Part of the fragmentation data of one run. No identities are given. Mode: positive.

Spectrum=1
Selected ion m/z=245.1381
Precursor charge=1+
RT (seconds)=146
| m/z | intensité % |
| ----- | ----- |
| 55.0548 | 5 |
| 57.0342 | 4 |
| 64.9293 | 16 |
| 67.0548 | 13 |
| 69.0703 | 14 |
| 79.0547 | 22 |
| 81.0705 | 21 |
| 83.0496 | 4 |
| 83.0859 | 11 |
| 85.0651 | 4 |
| 93.0702 | 19 |
| 95.0859 | 15 |
| 97.0651 | 6 |
| 97.1015 | 19 |
| 107.0492 | 7 |
| 107.0857 | 18 |
| 111.1168 | 7 |
| 114.0917 | 4 |
| 119.0856 | 16 |
| 121.1012 | 100 |
| 122.1047 | 4 |
| 125.0596 | 5 |
| 125.0961 | 15 |
| 131.0859 | 5 |
| 135.1167 | 35 |
| 139.0756 | 5 |
| 139.1114 | 45 |
| 145.1008 | 23 |
| 149.0960 | 4 |
| 163.1116 | 42 |
| 164.1153 | 5 |
| 173.0954 | 4 |
| 181.1217 | 15 |
| 185.1170 | 23 |
| 227.1270 | 7 |
| 245.1381 | 14 |

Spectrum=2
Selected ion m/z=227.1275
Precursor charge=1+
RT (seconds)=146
| m/z | intensité % |
| ----- | ----- |
| 55.0185 | 4 |
| 55.0549 | 6 |
| 57.0341 | 4 |
| 67.0548 | 21 |
| 69.0704 | 24 |
| 71.0497 | 7 |
| 79.0547 | 38 |
| 81.0703 | 33 |
| 83.0496 | 8 |
| 83.0859 | 4 |
| 89.0237 | 3 |
| 91.0546 | 6 |
| 93.0702 | 46 |
| 94.0735 | 3 |
| 95.0495 | 4 |
| 95.0858 | 20 |
| 97.0651 | 9 |
| 97.1014 | 3 |
| 105.0701 | 6 |
| 107.0493 | 10 |
| 107.0857 | 20 |
| 111.0442 | 4 |
| 111.1170 | 8 |
| 117.0702 | 4 |
| 119.0856 | 13 |
| 121.0650 | 6 |
| 121.1012 | 100 |
| 122.1045 | 8 |
| 125.0598 | 4 |
| 131.0856 | 10 |
| 135.1167 | 26 |
| 139.1116 | 21 |
| 145.1010 | 22 |
| 149.0958 | 8 |
| 163.1115 | 20 |
| 173.0957 | 4 |

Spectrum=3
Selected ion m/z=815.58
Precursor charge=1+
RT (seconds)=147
| m/z | intensité % |
| ----- | ----- |
| 64.6323 | 3 |
| 193.1511 | 1 |
| 815.5806 | 100 |

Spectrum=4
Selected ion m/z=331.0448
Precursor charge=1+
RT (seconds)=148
| m/z | intensité % |
| ----- | ----- |
| 271.0236 | 14 |
| 283.9945 | 2 |
| 299.0186 | 100 |
| 300.0226 | 13 |
| 316.0213 | 50 |
| 317.0251 | 5 |
| 331.0448 | 58 |

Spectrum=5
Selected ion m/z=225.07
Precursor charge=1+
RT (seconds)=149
| m/z | intensité % |
| ----- | ----- |
| 162.0312 | 5 |
| 163.0345 | 19 |
| 164.0432 | 9 |
| 180.0374 | 4 |
| 180.0736 | 2 |
| 190.0262 | 14 |
| 191.0296 | 100 |
| 192.0313 | 20 |
| 208.0363 | 10 |
| 209.0401 | 85 |
| 210.0417 | 23 |

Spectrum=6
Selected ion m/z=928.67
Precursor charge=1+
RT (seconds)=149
| m/z | intensité % |
| ----- | ----- |
| 927.6620 | 99 |
| 928.6647 | 100 |

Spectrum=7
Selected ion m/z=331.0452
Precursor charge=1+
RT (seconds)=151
| m/z | intensité % |
| ----- | ----- |
| 63.8829 | 6 |
| 114.0914 | 3 |
| 253.0130 | 2 |
| 271.0236 | 15 |
| 283.9950 | 2 |
| 299.0182 | 100 |
| 300.0224 | 14 |
| 315.0130 | 2 |
| 316.0209 | 52 |
| 317.0240 | 6 |
| 331.0445 | 54 |

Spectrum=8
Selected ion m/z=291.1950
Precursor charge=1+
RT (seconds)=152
| m/z | intensité % |
| ----- | ----- |
| 55.0549 | 19 |
| 57.0341 | 14 |
| 67.0548 | 39 |
| 69.0704 | 19 |
| 79.0547 | 25 |
| 81.0703 | 39 |
| 83.0859 | 14 |
| 91.0545 | 20 |
| 93.0702 | 45 |
| 95.0494 | 48 |
| 95.0858 | 28 |
| 97.1015 | 15 |
| 105.0701 | 27 |
| 107.0494 | 13 |
| 107.0858 | 35 |
| 109.0649 | 32 |
| 109.1015 | 12 |
| 117.0700 | 14 |
| 119.0855 | 32 |
| 121.0649 | 15 |
| 121.1012 | 23 |
| 123.0804 | 23 |
| 131.0854 | 29 |
| 133.1010 | 18 |
| 135.0803 | 33 |
| 137.0960 | 16 |
| 145.1010 | 31 |
| 147.0801 | 23 |
| 149.0959 | 46 |
| 157.1009 | 15 |
| 159.1166 | 12 |
| 161.0959 | 17 |
| 163.1114 | 22 |
| 175.1115 | 13 |
| 273.1846 | 29 |
| 291.1949 | 100 |

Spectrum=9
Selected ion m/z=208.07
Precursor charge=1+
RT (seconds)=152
| m/z | intensité % |
| ----- | ----- |
| 121.0649 | 3 |
| 136.0518 | 10 |
| 148.0517 | 12 |
| 151.0752 | 68 |
| 152.0786 | 11 |
| 163.0387 | 8 |
| 163.0751 | 5 |
| 174.0309 | 2 |
| 179.0701 | 53 |
| 180.0734 | 11 |
| 191.0337 | 11 |
| 192.0414 | 31 |
| 193.0449 | 5 |
| 208.0682 | 100 |

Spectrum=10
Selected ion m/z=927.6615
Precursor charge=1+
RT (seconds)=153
| m/z | intensité % |
| ----- | ----- |
| 927.6611 | 100 |

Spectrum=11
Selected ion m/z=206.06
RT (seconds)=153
| m/z | intensité % |
| ----- | ----- |
| 121.0648 | 4 |
| 136.0518 | 14 |
| 148.0518 | 17 |
| 151.0753 | 100 |
| 163.0388 | 13 |
| 163.0752 | 10 |
| 174.0310 | 3 |
| 178.0623 | 7 |
| 179.0701 | 90 |
| 191.0337 | 23 |
| 192.0415 | 46 |
| 206.0576 | 5 |

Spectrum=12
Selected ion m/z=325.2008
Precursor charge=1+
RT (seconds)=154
| m/z | intensité % |
| ----- | ----- |
| 55.0184 | 42 |
| 55.0548 | 48 |
| 57.0342 | 70 |
| 67.0548 | 88 |
| 69.0704 | 38 |
| 79.0546 | 55 |
| 81.0339 | 52 |
| 81.0703 | 80 |
| 83.0495 | 43 |
| 83.0860 | 42 |
| 91.0546 | 38 |
| 93.0702 | 65 |
| 95.0495 | 65 |
| 95.0859 | 63 |
| 97.0650 | 66 |
| 97.1014 | 97 |
| 107.0493 | 83 |
| 107.0858 | 59 |
| 109.0649 | 100 |
| 109.1014 | 43 |
| 113.0598 | 43 |
| 119.0856 | 45 |
| 121.0649 | 72 |
| 121.1013 | 43 |
| 123.0804 | 75 |
| 125.0962 | 83 |
| 131.0855 | 47 |
| 133.1008 | 37 |
| 135.0805 | 41 |
| 137.0961 | 38 |
| 145.1010 | 43 |
| 149.0959 | 32 |
| 163.1116 | 50 |
| 207.0603 | 62 |
| 289.1787 | 42 |
| 325.1981 | 59 |

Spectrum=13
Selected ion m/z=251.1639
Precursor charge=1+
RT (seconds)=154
| m/z | intensité % |
| ----- | ----- |
| 55.0549 | 8 |
| 67.0548 | 29 |
| 69.0704 | 16 |
| 79.0546 | 16 |
| 81.0339 | 100 |
| 81.0703 | 44 |
| 83.0860 | 10 |
| 91.0542 | 21 |
| 93.0702 | 24 |
| 95.0495 | 71 |
| 95.0858 | 26 |
| 97.0649 | 8 |
| 105.0701 | 23 |
| 107.0492 | 9 |
| 107.0856 | 20 |
| 109.0650 | 20 |
| 109.1012 | 10 |
| 117.0700 | 12 |
| 119.0856 | 30 |
| 121.0648 | 32 |
| 121.1012 | 17 |
| 123.0806 | 17 |
| 131.0855 | 43 |
| 133.1012 | 10 |
| 135.0804 | 14 |
| 145.1009 | 21 |
| 147.0806 | 8 |
| 147.1168 | 12 |
| 149.0961 | 8 |
| 171.1166 | 9 |
| 173.1324 | 8 |
| 187.1480 | 21 |
| 197.1325 | 10 |
| 215.1431 | 12 |
| 233.1532 | 24 |
| 251.1647 | 17 |

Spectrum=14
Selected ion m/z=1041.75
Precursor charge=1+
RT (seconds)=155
| m/z | intensité % |
| ----- | ----- |
| 1040.7452 | 81 |
| 1041.7473 | 100 |

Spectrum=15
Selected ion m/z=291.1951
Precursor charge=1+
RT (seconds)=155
| m/z | intensité % |
| ----- | ----- |
| 55.0549 | 35 |
| 57.0342 | 25 |
| 67.0548 | 48 |
| 69.0339 | 20 |
| 69.0704 | 30 |
| 71.0497 | 22 |
| 79.0546 | 34 |
| 81.0340 | 36 |
| 81.0703 | 91 |
| 83.0860 | 29 |
| 91.0545 | 31 |
| 93.0702 | 46 |
| 95.0494 | 22 |
| 95.0858 | 38 |
| 105.0701 | 46 |
| 107.0494 | 18 |
| 107.0856 | 33 |
| 109.0649 | 75 |
| 109.1016 | 18 |
| 117.0699 | 21 |
| 119.0856 | 58 |
| 121.0647 | 58 |
| 121.1012 | 40 |
| 123.0805 | 41 |
| 123.1168 | 19 |
| 131.0853 | 40 |
| 133.1012 | 25 |
| 135.0804 | 79 |
| 143.0855 | 20 |
| 145.1010 | 40 |
| 147.0804 | 29 |
| 147.1167 | 31 |
| 149.0959 | 90 |
| 161.0960 | 24 |
| 273.1844 | 41 |
| 291.1950 | 100 |

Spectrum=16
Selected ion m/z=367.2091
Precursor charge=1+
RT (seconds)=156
| m/z | intensité % |
| ----- | ----- |
| 63.9208 | 16 |
| 63.9238 | 3 |
| 80.9293 | 1 |
| 81.0704 | 1 |
| 95.0484 | 1 |
| 96.0810 | 1 |
| 114.0914 | 33 |
| 115.0946 | 1 |
| 145.1017 | 1 |
| 198.8809 | 1 |
| 209.1643 | 2 |
| 226.1907 | 1 |
| 228.1592 | 2 |
| 279.1445 | 2 |
| 331.1738 | 2 |
| 349.1978 | 3 |
| 367.2084 | 100 |

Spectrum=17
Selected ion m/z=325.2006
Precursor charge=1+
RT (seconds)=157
| m/z | intensité % |
| ----- | ----- |
| 55.0185 | 12 |
| 55.0548 | 10 |
| 57.0342 | 9 |
| 67.0548 | 22 |
| 69.0340 | 7 |
| 69.0704 | 12 |
| 71.0494 | 6 |
| 79.0546 | 11 |
| 81.0340 | 10 |
| 81.0703 | 16 |
| 83.0496 | 9 |
| 83.0859 | 12 |
| 85.0650 | 6 |
| 91.0545 | 8 |
| 93.0701 | 13 |
| 95.0495 | 14 |
| 95.0857 | 11 |
| 97.0649 | 9 |
| 97.1014 | 23 |
| 105.0702 | 7 |
| 107.0493 | 10 |
| 107.0857 | 12 |
| 109.0649 | 13 |
| 109.1012 | 15 |
| 119.0856 | 10 |
| 121.0647 | 10 |
| 121.1013 | 8 |
| 123.0804 | 10 |
| 125.0961 | 21 |
| 133.1012 | 7 |
| 135.0804 | 10 |
| 137.0956 | 12 |
| 163.1113 | 7 |
| 289.1785 | 9 |
| 307.1884 | 8 |
| 325.1977 | 100 |

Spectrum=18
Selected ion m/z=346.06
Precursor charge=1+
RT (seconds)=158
| m/z | intensité % |
| ----- | ----- |
| 114.0914 | 6 |
| 285.0384 | 15 |
| 286.0430 | 5 |
| 312.0257 | 4 |
| 313.0334 | 100 |
| 314.0376 | 44 |
| 315.0126 | 15 |
| 315.0427 | 6 |
| 316.0164 | 5 |
| 329.0284 | 5 |
| 330.0361 | 96 |
| 331.0396 | 37 |
| 332.0413 | 5 |
| 346.0630 | 31 |

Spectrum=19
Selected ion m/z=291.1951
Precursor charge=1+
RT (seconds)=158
| m/z | intensité % |
| ----- | ----- |
| 55.0548 | 24 |
| 57.0341 | 18 |
| 67.0547 | 40 |
| 69.0703 | 19 |
| 79.0546 | 37 |
| 81.0702 | 59 |
| 83.0857 | 21 |
| 91.0544 | 23 |
| 93.0701 | 43 |
| 95.0494 | 25 |
| 95.0857 | 30 |
| 97.1014 | 20 |
| 105.0700 | 35 |
| 107.0857 | 37 |
| 109.0649 | 36 |
| 109.1013 | 17 |
| 117.0699 | 19 |
| 119.0855 | 43 |
| 121.0647 | 28 |
| 121.1011 | 25 |
| 123.0804 | 28 |
| 125.0958 | 15 |
| 131.0853 | 37 |
| 133.1009 | 19 |
| 135.0802 | 42 |
| 145.1009 | 40 |
| 147.0800 | 25 |
| 147.1163 | 16 |
| 149.0958 | 64 |
| 157.1006 | 17 |
| 159.1167 | 14 |
| 161.0959 | 22 |
| 163.1116 | 18 |
| 175.1113 | 17 |
| 273.1842 | 36 |
| 291.1946 | 100 |

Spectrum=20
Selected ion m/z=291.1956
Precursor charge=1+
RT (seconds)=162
| m/z | intensité % |
| ----- | ----- |
| 55.0550 | 21 |
| 57.0343 | 22 |
| 67.0549 | 34 |
| 69.0342 | 16 |
| 69.0706 | 20 |
| 79.0548 | 30 |
| 81.0705 | 60 |
| 83.0862 | 19 |
| 91.0548 | 20 |
| 93.0704 | 46 |
| 95.0497 | 21 |
| 95.0861 | 33 |
| 97.1017 | 20 |
| 105.0704 | 33 |
| 107.0495 | 16 |
| 107.0860 | 37 |
| 109.0652 | 45 |
| 109.1017 | 17 |
| 117.0703 | 16 |
| 119.0859 | 41 |
| 121.0652 | 30 |
| 121.1015 | 28 |
| 123.0808 | 24 |
| 131.0857 | 36 |
| 133.1014 | 20 |
| 135.0807 | 48 |
| 137.0963 | 16 |
| 145.1014 | 35 |
| 147.0806 | 32 |
| 147.1171 | 18 |
| 149.0963 | 72 |
| 161.0964 | 20 |
| 163.1120 | 16 |
| 175.1120 | 16 |
| 273.1851 | 42 |
| 291.1957 | 100 |

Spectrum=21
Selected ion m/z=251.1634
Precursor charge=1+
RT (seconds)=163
| m/z | intensité % |
| ----- | ----- |
| 55.0549 | 8 |
| 57.0341 | 13 |
| 67.0548 | 20 |
| 69.0340 | 12 |
| 69.0704 | 9 |
| 71.0496 | 7 |
| 79.0547 | 15 |
| 81.0339 | 45 |
| 81.0703 | 35 |
| 91.0544 | 12 |
| 93.0701 | 18 |
| 95.0494 | 35 |
| 95.0857 | 26 |
| 97.0650 | 9 |
| 105.0702 | 16 |
| 107.0857 | 17 |
| 109.0649 | 72 |
| 109.1013 | 11 |
| 113.0597 | 12 |
| 117.0698 | 7 |
| 119.0856 | 18 |
| 121.0648 | 22 |
| 121.1013 | 10 |
| 123.0804 | 28 |
| 131.0854 | 27 |
| 133.1012 | 11 |
| 135.0803 | 12 |
| 137.0960 | 7 |
| 145.1009 | 17 |
| 149.0956 | 9 |
| 159.1168 | 7 |
| 187.1477 | 11 |
| 215.1423 | 9 |
| 229.0748 | 8 |
| 233.1532 | 17 |
| 251.1629 | 100 |

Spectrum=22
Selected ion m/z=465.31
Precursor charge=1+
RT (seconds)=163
| m/z | intensité % |
| ----- | ----- |
| 69.0701 | 1 |
| 96.0809 | 3 |
| 114.0915 | 17 |
| 115.0952 | 1 |
| 153.0185 | 1 |
| 322.2499 | 1 |
| 333.0505 | 1 |
| 333.2133 | 3 |
| 380.2515 | 2 |
| 448.7071 | 1 |
| 452.7962 | 1 |
| 465.3132 | 100 |

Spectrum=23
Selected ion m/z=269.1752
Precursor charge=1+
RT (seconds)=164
| m/z | intensité % |
| ----- | ----- |
| 55.0550 | 21 |
| 57.0343 | 52 |
| 67.0549 | 69 |
| 69.0342 | 17 |
| 69.0705 | 29 |
| 79.0549 | 26 |
| 81.0705 | 63 |
| 83.0497 | 17 |
| 83.0860 | 36 |
| 91.0548 | 22 |
| 93.0704 | 50 |
| 95.0497 | 29 |
| 95.0860 | 28 |
| 97.0653 | 100 |
| 97.1015 | 36 |
| 105.0703 | 18 |
| 107.0860 | 34 |
| 109.0654 | 49 |
| 109.1014 | 58 |
| 113.0600 | 33 |
| 121.1013 | 25 |
| 123.0808 | 16 |
| 125.0963 | 35 |
| 131.0855 | 26 |
| 133.1014 | 20 |
| 135.0807 | 16 |
| 135.1169 | 18 |
| 145.1015 | 19 |
| 149.0965 | 20 |
| 153.0912 | 22 |
| 159.1168 | 15 |
| 163.1120 | 21 |
| 212.0679 | 62 |
| 227.0909 | 60 |
| 233.1541 | 25 |
| 251.1639 | 36 |

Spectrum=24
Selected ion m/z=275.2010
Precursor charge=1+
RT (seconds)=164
| m/z | intensité % |
| ----- | ----- |
| 55.0550 | 18 |
| 67.0549 | 16 |
| 69.0705 | 13 |
| 79.0548 | 14 |
| 81.0704 | 31 |
| 83.0499 | 12 |
| 83.0860 | 14 |
| 91.0547 | 30 |
| 93.0703 | 25 |
| 95.0859 | 25 |
| 105.0703 | 74 |
| 107.0859 | 25 |
| 109.0652 | 12 |
| 109.1015 | 12 |
| 117.0706 | 9 |
| 119.0857 | 52 |
| 121.0651 | 12 |
| 121.1017 | 12 |
| 123.0806 | 8 |
| 131.0855 | 24 |
| 133.1013 | 68 |
| 135.0804 | 6 |
| 135.1166 | 9 |
| 145.1013 | 30 |
| 147.1169 | 71 |
| 149.0961 | 7 |
| 151.0390 | 21 |
| 157.1014 | 8 |
| 159.1171 | 21 |
| 161.1324 | 16 |
| 163.1123 | 9 |
| 171.1171 | 7 |
| 173.1329 | 10 |
| 207.1379 | 8 |
| 257.1905 | 14 |
| 275.2006 | 100 |

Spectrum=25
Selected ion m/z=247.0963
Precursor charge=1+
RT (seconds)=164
| m/z | intensité % |
| ----- | ----- |
| 58.0658 | 12 |
| 72.0813 | 12 |
| 81.0703 | 5 |
| 123.1167 | 5 |
| 131.0855 | 3 |
| 141.0697 | 15 |
| 143.0854 | 3 |
| 158.0724 | 4 |
| 159.0802 | 3 |
| 169.0645 | 16 |
| 170.0720 | 7 |
| 171.0799 | 3 |
| 174.0670 | 3 |
| 175.0752 | 3 |
| 186.0673 | 19 |
| 187.0707 | 2 |
| 188.0827 | 4 |
| 189.0909 | 5 |
| 201.0907 | 100 |
| 202.0940 | 12 |
| 247.0961 | 30 |

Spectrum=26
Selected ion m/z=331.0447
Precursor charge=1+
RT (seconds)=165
| m/z | intensité % |
| ----- | ----- |
| 114.0914 | 3 |
| 253.0125 | 2 |
| 271.0231 | 15 |
| 299.0180 | 100 |
| 300.0223 | 13 |
| 315.0137 | 2 |
| 316.0207 | 54 |
| 317.0239 | 6 |
| 331.0440 | 54 |

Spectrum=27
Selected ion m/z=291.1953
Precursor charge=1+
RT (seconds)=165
| m/z | intensité % |
| ----- | ----- |
| 55.0548 | 24 |
| 57.0342 | 15 |
| 63.9511 | 17 |
| 67.0547 | 36 |
| 69.0704 | 21 |
| 79.0547 | 35 |
| 81.0703 | 64 |
| 83.0858 | 17 |
| 91.0545 | 24 |
| 93.0702 | 46 |
| 95.0494 | 34 |
| 95.0858 | 32 |
| 97.1014 | 24 |
| 105.0701 | 37 |
| 107.0856 | 36 |
| 109.0649 | 51 |
| 109.1012 | 18 |
| 117.0699 | 19 |
| 119.0856 | 47 |
| 121.0649 | 27 |
| 121.1011 | 30 |
| 123.0804 | 28 |
| 131.0854 | 41 |
| 133.1007 | 22 |
| 135.0804 | 43 |
| 137.0957 | 15 |
| 143.0852 | 17 |
| 145.1010 | 38 |
| 147.0802 | 36 |
| 149.0959 | 68 |
| 157.1007 | 16 |
| 161.0956 | 26 |
| 163.1115 | 18 |
| 175.1120 | 16 |
| 273.1844 | 38 |
| 291.1946 | 100 |

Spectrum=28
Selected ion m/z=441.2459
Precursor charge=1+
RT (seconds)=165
| m/z | intensité % |
| ----- | ----- |
| 96.0810 | 3 |
| 97.0652 | 1 |
| 113.1073 | 1 |
| 114.0914 | 38 |
| 115.0949 | 1 |
| 118.0863 | 1 |
| 132.1020 | 1 |
| 209.1645 | 3 |
| 227.1745 | 1 |
| 228.1588 | 7 |
| 245.1850 | 1 |
| 341.2434 | 1 |
| 358.2717 | 1 |
| 367.2112 | 1 |
| 405.9839 | 1 |
| 441.2451 | 100 |

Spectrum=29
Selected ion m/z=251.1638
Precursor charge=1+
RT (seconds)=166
| m/z | intensité % |
| ----- | ----- |
| 55.0550 | 14 |
| 57.0341 | 16 |
| 67.0547 | 37 |
| 69.0340 | 25 |
| 79.0546 | 23 |
| 81.0339 | 79 |
| 81.0703 | 60 |
| 83.0860 | 15 |
| 91.0546 | 17 |
| 93.0702 | 34 |
| 95.0494 | 77 |
| 95.0858 | 49 |
| 97.0653 | 18 |
| 105.0702 | 36 |
| 107.0494 | 16 |
| 107.0857 | 26 |
| 109.0649 | 100 |
| 109.1013 | 21 |
| 113.0596 | 16 |
| 117.0699 | 17 |
| 119.0855 | 35 |
| 121.0649 | 40 |
| 121.1011 | 27 |
| 123.0805 | 42 |
| 131.0856 | 41 |
| 133.1011 | 19 |
| 135.0803 | 25 |
| 145.1008 | 28 |
| 147.1169 | 13 |
| 149.0960 | 19 |
| 173.1325 | 15 |
| 187.1481 | 19 |
| 191.1799 | 14 |
| 215.1430 | 12 |
| 233.1534 | 27 |
| 251.1641 | 86 |

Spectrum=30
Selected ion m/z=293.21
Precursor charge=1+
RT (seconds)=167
| m/z | intensité % |
| ----- | ----- |
| 55.0549 | 28 |
| 57.0341 | 28 |
| 67.0547 | 38 |
| 69.0340 | 18 |
| 69.0704 | 31 |
| 71.0497 | 24 |
| 79.0546 | 33 |
| 81.0703 | 73 |
| 83.0494 | 23 |
| 83.0858 | 25 |
| 91.0545 | 29 |
| 93.0703 | 52 |
| 95.0858 | 56 |
| 105.0701 | 64 |
| 107.0858 | 43 |
| 109.0647 | 29 |
| 109.1014 | 30 |
| 119.0856 | 49 |
| 121.0649 | 29 |
| 121.1012 | 40 |
| 123.0805 | 34 |
| 131.0491 | 61 |
| 131.0851 | 34 |
| 133.1011 | 51 |
| 135.0801 | 24 |
| 136.0840 | 16 |
| 145.1012 | 40 |
| 147.1167 | 48 |
| 149.0958 | 38 |
| 150.0997 | 16 |
| 151.1118 | 22 |
| 159.1164 | 25 |
| 163.1115 | 23 |
| 173.1324 | 15 |
| 219.1739 | 18 |
| 275.2003 | 100 |

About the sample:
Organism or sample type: Euphorbiaceae
Mass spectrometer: Q-Exactive Plus
Preparation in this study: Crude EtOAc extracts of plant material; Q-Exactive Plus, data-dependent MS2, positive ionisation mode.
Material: plant crude extract
Setting: New Caledonia
Method: Q-Exactive Plus, ddMS2, positive mode
Extract: ethyl acetate
Dataset: New Caledonian Euphorbiaceae part1
